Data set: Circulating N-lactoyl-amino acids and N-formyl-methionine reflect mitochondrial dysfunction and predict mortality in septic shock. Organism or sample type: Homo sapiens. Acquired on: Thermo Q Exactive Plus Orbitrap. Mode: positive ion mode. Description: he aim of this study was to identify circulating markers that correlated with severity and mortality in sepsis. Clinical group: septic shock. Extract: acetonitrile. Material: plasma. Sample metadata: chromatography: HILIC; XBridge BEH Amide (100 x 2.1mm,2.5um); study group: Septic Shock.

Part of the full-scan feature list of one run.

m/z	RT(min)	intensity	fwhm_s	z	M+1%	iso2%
187.112	2.34	5.0e4	7	-	-	-
154.050	2.36	5.3e5	12	1	10	-
183.113	2.36	4.3e5	12	-	-	-
175.047	2.36	1.8e5	11	-	-	-
119.085	2.36	7.3e4	26	-	-	-
176.070	2.36	5.4e4	15	-	-	-
111.044	2.38	3.2e5	26	-	-	-
362.182	2.38	3.1e5	7	1	25	-
317.138	2.38	2.4e5	22	-	-	-
455.296	2.38	1.6e5	25	-	-	-
460.342	2.38	1.4e5	25	1	41	-
153.091	2.38	1.0e5	13	-	-	-
124.076	2.38	9.4e4	13	-	-	-
206.081	2.38	9.4e4	23	-	-	-
555.396	2.38	5.9e4	6	-	-	-
147.080	2.38	5.2e4	18	-	-	-
94.065	2.38	5.0e4	13	-	-	-
277.143	2.38	4.9e4	32	-	-	-
402.218	2.38	4.8e4	8	-	-	-
494.323	2.40	1.1e6	26	-	-	-
305.186	2.40	1.0e6	19	1	20	-
149.096	2.40	9.7e5	25	-	-	-
386.180	2.40	9.0e5	24	1	24	-
195.138	2.40	8.8e5	21	-	-	-
335.148	2.40	8.4e5	23	-	-	-
482.324	2.40	7.0e5	26	1	28	-
107.049	2.40	4.9e5	25	1	9	-
135.080	2.40	4.7e5	25	-	-	-
338.232	2.40	2.6e5	24	-	-	-
151.061	2.40	2.6e5	11	-	-	-
385.136	2.40	2.3e5	22	-	-	-
482.360	2.40	1.7e5	26	1	27	-
375.136	2.40	1.7e5	15	-	-	-
412.305	2.40	1.7e5	22	-	-	-
362.381	2.40	1.2e5	13	-	-	-
524.274	2.40	1.2e5	33	-	-	-
268.190	2.40	1.2e5	18	-	-	-
504.307	2.40	1.1e5	28	-	-	-
259.176	2.40	8.8e4	9	-	-	-
512.205	2.40	7.9e4	7	-	-	-
270.043	2.40	6.8e4	18	-	-	-
147.076	2.40	6.7e4	12	-	-	-
313.085	2.40	6.2e4	9	-	-	-
148.097	2.40	5.4e4	7	-	-	-
211.133	2.40	5.4e4	21	-	-	-
235.173	2.40	5.3e4	7	-	-	-
452.277	2.40	5.2e4	13	-	-	-
105.070	2.40	5.1e4	31	-	-	-
363.238	2.42	6.8e5	20	1	22	-
137.046	2.42	1.7e5	8	-	-	-
476.277	2.42	1.1e5	42	-	-	-
269.059	2.42	1.0e5	20	-	-	-
238.107	2.42	9.6e4	20	-	-	-
296.113	2.42	6.9e4	9	-	-	-
177.112	2.42	6.9e4	15	-	-	-
167.034	2.42	6.5e4	26	-	-	-
104.992	2.42	6.1e4	12	-	-	-
666.329	2.42	6.0e4	8	-	-	-
453.175	2.42	4.8e4	17	-	-	-
468.308	2.44	2.8e5	29	-	-	-
488.212	2.44	1.8e5	19	1	33	-
129.066	2.44	1.4e5	12	-	-	-
295.154	2.44	8.1e4	25	-	-	-
262.111	2.44	6.6e4	12	-	-	-
277.118	2.44	6.5e4	20	-	-	-
253.143	2.44	6.0e4	12	-	-	-
145.061	2.44	5.4e4	9	-	-	-
454.292	2.46	6.4e5	25	-	-	-
493.168	2.46	3.3e5	34	1	23	-
194.081	2.46	2.1e5	19	-	-	-
175.112	2.46	1.9e5	32	-	-	-
131.049	2.46	1.9e5	22	-	-	-
109.032	2.46	1.8e5	6	-	-	-
252.149	2.46	1.7e5	12	-	-	-
484.164	2.46	1.6e5	34	-	-	-
251.077	2.46	1.5e5	11	-	-	-
196.141	2.46	1.0e5	22	-	-	-
105.033	2.46	8.1e4	20	-	-	-
133.065	2.46	7.4e4	36	-	-	-
175.050	2.46	6.2e4	28	-	-	-
388.175	2.46	5.7e4	10	-	-	-
513.338	2.46	5.4e4	36	-	-	-
164.037	2.46	5.1e4	17	-	-	-
479.296	2.48	2.9e5	27	-	-	-
500.275	2.48	1.5e5	14	-	-	-
162.055	2.48	1.2e5	20	-	-	-
385.278	2.48	6.6e4	28	-	-	-
310.110	2.48	6.4e4	27	-	-	-
145.097	2.48	6.0e4	13	-	-	-
339.235	2.48	5.7e4	21	-	-	-
129.102	2.48	5.1e4	8	-	-	-
386.289	2.50	3.7e5	34	-	-	-
388.305	2.50	1.5e5	26	-	-	-
273.059	2.50	5.5e4	8	-	-	-
331.110	2.50	5.1e4	13	-	-	-
550.108	2.52	1.5e5	19	1	27	-
208.097	2.52	1.2e5	25	-	-	-
96.044	2.52	1.0e5	14	-	-	-
343.142	2.52	9.9e4	11	-	-	-
389.153	2.52	9.3e4	18	-	-	-
